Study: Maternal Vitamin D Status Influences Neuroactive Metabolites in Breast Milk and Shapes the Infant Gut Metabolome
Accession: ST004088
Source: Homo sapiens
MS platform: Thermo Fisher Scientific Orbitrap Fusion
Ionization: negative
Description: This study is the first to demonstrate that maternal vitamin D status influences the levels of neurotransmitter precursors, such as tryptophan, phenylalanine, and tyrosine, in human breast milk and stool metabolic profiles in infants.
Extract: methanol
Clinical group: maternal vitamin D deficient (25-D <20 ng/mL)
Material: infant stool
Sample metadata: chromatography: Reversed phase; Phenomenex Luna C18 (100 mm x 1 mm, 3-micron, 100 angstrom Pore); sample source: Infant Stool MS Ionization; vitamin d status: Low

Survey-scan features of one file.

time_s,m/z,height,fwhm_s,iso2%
1674,144.0666,3.0e4,47,-
1674,117.0192,2.9e4,32,-
1675,112.9855,4.9e4,2,-
1675,202.0711,1.9e4,11,-
1676,509.3619,1.9e4,8,-
1676,112.9855,4.6e4,2,-
1677,100.9335,6.3e4,2,-
1677,318.9685,3.1e4,11,-
1678,365.2458,2.8e4,8,-
1679,429.1947,5.4e4,11,-
1679,391.2616,1.7e4,6,-
1679,429.1736,1.5e4,8,-
1680,362.9800,2.8e4,4,-
1680,144.9234,1.1e5,4,-
1680,134.8946,1.0e5,3,-
1680,362.9828,4.8e4,8,-
1680,112.9855,4.5e4,3,-
1680,318.9907,2.5e4,7,-
1680,100.9335,8.2e4,7,-
1682,202.0715,1.7e4,4,-
1684,617.4817,5.9e4,3,-
1684,279.2329,4.9e4,5,-
1684,112.9855,3.8e4,6,-
1684,375.2932,3.1e4,3,-
1684,377.1634,2.7e4,3,-
1684,117.9286,2.2e4,5,-
1684,329.2483,1.9e4,8,-
1685,136.8916,5.6e4,3,-
1685,176.8433,5.1e4,23,-
1685,362.9556,4.9e4,9,-
1685,609.5280,1.6e4,2,-
1686,100.9335,9.9e4,15,-
1686,132.9234,4.5e4,16,-
1686,101.9336,1.6e4,4,-
1687,362.9829,4.6e4,3,-
1687,318.9687,3.1e4,8,-
1687,618.4841,2.8e4,5,-
1687,180.8401,2.6e4,13,-
1687,318.9900,2.6e4,3,-
1687,117.9286,2.5e4,7,-
